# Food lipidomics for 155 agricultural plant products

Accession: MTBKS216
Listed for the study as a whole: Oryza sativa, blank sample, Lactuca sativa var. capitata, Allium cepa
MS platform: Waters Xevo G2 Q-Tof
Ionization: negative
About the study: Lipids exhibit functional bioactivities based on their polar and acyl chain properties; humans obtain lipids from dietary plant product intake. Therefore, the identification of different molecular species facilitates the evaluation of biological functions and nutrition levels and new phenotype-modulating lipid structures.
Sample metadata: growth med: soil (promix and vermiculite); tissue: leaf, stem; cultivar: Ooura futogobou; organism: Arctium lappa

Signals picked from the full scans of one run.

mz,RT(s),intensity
134.0368,405,1.5e2
914.6883,405,1.5e2
913.7195,405,1.5e2
669.4462,405,4.6e2
535.5043,406,4.1e2
938.5365,406,3.4e2
572.5102,406,1.6e2
322.7113,406,2.4e2
123.0547,407,2.1e2
139.0083,407,1.9e2
124.0507,407,2.2e2
142.8832,407,4.1e2
716.6327,407,2.5e2
137.0082,407,2.4e2
608.4934,407,2.2e2
841.5730,407,1.5e2
106.0433,407,2.2e2
937.5335,408,4.5e2
197.8074,408,3.7e2
1446.9542,409,5.9e2
142.8872,409,2.2e2
691.4401,409,2.2e2
842.5870,409,1.9e2
109.0440,409,5.2e2
802.5628,409,2.0e2
221.8403,409,1.5e2
1059.7855,409,2.1e2
694.4436,410,4.2e2
1035.8000,410,3.0e2
670.4594,410,2.8e2
195.8124,410,2.7e2
870.6320,410,2.7e2
1441.9351,410,3.2e2
756.4492,410,2.5e2
124.0523,410,2.3e2
715.6285,410,2.8e2
158.9762,411,4.4e2
515.4592,411,2.8e2
673.4648,411,2.2e2
561.5193,411,2.6e2
134.0372,411,1.9e2
322.7148,411,3.3e2
670.4452,411,2.2e2
791.4149,411,2.2e2
697.4866,412,3.2e2
137.0072,412,1.9e2
938.5262,412,3.1e2
121.0405,412,2.2e2
144.8784,412,3.8e2
123.0554,412,3.5e2
122.0365,412,1.5e2
100.9338,412,4.3e2
870.6086,412,2.4e2
769.4471,413,5.1e2
195.8081,413,5.0e2
485.2814,413,3.2e2
937.5366,413,3.0e2
722.4683,413,1.6e2
107.0249,413,2.9e2
793.4400,413,2.7e2
137.0239,413,2.2e2
142.8813,413,2.6e2
199.8084,413,1.9e2
158.9761,414,5.3e2
197.8053,414,4.9e2
951.5046,414,1.5e2
1467.9302,414,2.0e2
1033.7966,414,1.7e2
1061.8283,414,2.5e2
134.0346,414,2.2e2
952.4996,414,1.9e2
870.6249,414,6.0e2
697.4876,414,4.4e2
756.6592,415,1.9e2
432.6324,415,1.5e2
1443.9125,415,4.2e2
106.0446,415,2.7e2
691.4268,415,3.3e2
938.5229,415,2.5e2
1468.9150,415,2.5e2
124.0535,415,2.2e2
937.5327,415,4.8e2
534.5030,415,4.0e2
794.4397,415,2.0e2
127.0512,415,1.9e2
843.5980,416,2.5e2
673.4572,416,1.9e2
699.4993,416,1.8e2
219.8471,416,1.7e2
547.5042,417,2.4e2
195.8112,417,5.5e2
197.8098,417,5.3e2
106.0448,417,2.0e2
698.4722,417,1.5e2
937.5445,418,3.7e2
139.0538,418,2.1e2
673.4698,418,5.1e2
139.0098,418,2.7e2
791.4266,418,2.6e2
734.4511,418,2.5e2
199.8028,418,2.2e2
546.5003,419,3.7e2
137.0100,419,2.0e2
953.5121,419,2.3e2
322.7120,419,1.9e2
691.4386,420,3.4e2
142.8806,420,3.1e2
1467.9001,420,3.0e2
124.0526,420,2.2e2
563.5219,420,2.0e2
545.4917,421,6.3e2
197.8052,421,5.5e2
802.5542,421,2.0e2
1447.9573,421,5.5e2
793.6108,421,2.7e2
951.5039,421,2.1e2
148.0563,421,3.0e2
561.5275,421,2.4e2
533.5000,422,3.9e2
870.6262,422,3.9e2
842.5844,422,2.0e2
795.6125,422,1.9e2
696.4771,422,5.7e2
534.4965,422,1.8e2
669.4479,422,4.8e2
106.0419,422,2.5e2
547.5094,422,1.8e2
673.4695,422,1.7e2
546.5093,423,2.4e2
320.7156,423,2.1e2
199.8024,423,1.5e2
938.5432,423,3.7e2
937.5238,423,3.2e2
137.0090,423,1.8e2
793.6233,423,2.6e2
1443.9297,424,4.6e2
1037.7968,424,4.3e2
1444.9155,424,2.5e2
546.4983,424,2.3e2
763.4848,424,1.7e2
636.5183,425,4.3e2
791.4213,425,2.1e2
221.8438,425,1.7e2
575.5340,426,5.3e2
669.4549,426,3.9e2
673.4864,426,3.5e2
697.4855,426,4.1e2
195.8118,426,3.1e2
322.7148,426,2.6e2
938.5294,426,2.6e2
828.5939,426,1.9e2
830.6618,426,2.5e2
796.6456,426,1.8e2
791.4021,427,2.4e2
182.8358,427,1.9e2
562.5316,427,5.8e2
485.2742,427,3.2e2
680.5532,427,3.0e2
533.4895,427,2.0e2
124.0561,427,5.0e2
692.4306,427,1.6e2
916.7408,427,3.3e2
937.5357,427,2.9e2
493.4913,428,3.5e2
1443.9226,428,3.4e2
733.4430,428,3.0e2
545.5000,428,5.0e2
691.4236,428,2.4e2
106.0414,428,2.0e2
1469.9570,428,1.9e2
802.5568,428,1.5e2
952.5132,429,3.0e2
123.0574,429,2.8e2
546.4989,429,2.2e2
134.0341,429,2.0e2
1450.9562,429,1.7e2
563.5288,429,2.5e2
833.5175,429,1.7e2
796.6232,429,1.7e2
669.4449,430,4.1e2
1443.9543,430,2.6e2
1000.7941,430,1.5e2
793.4387,430,1.8e2
670.4589,430,3.0e2
1063.8029,430,2.8e2
545.4949,431,5.0e2
142.8811,431,3.1e2
485.2762,431,3.0e2
197.8079,431,3.5e2
144.8818,431,3.5e2
157.9346,431,2.2e2
1062.8048,431,1.5e2
793.4226,432,1.7e2
322.7182,432,2.0e2
1443.9202,432,2.9e2
139.0058,432,2.0e2
182.8387,432,1.6e2
669.4438,433,4.0e2
1446.9676,433,6.5e2
757.4551,433,4.0e2
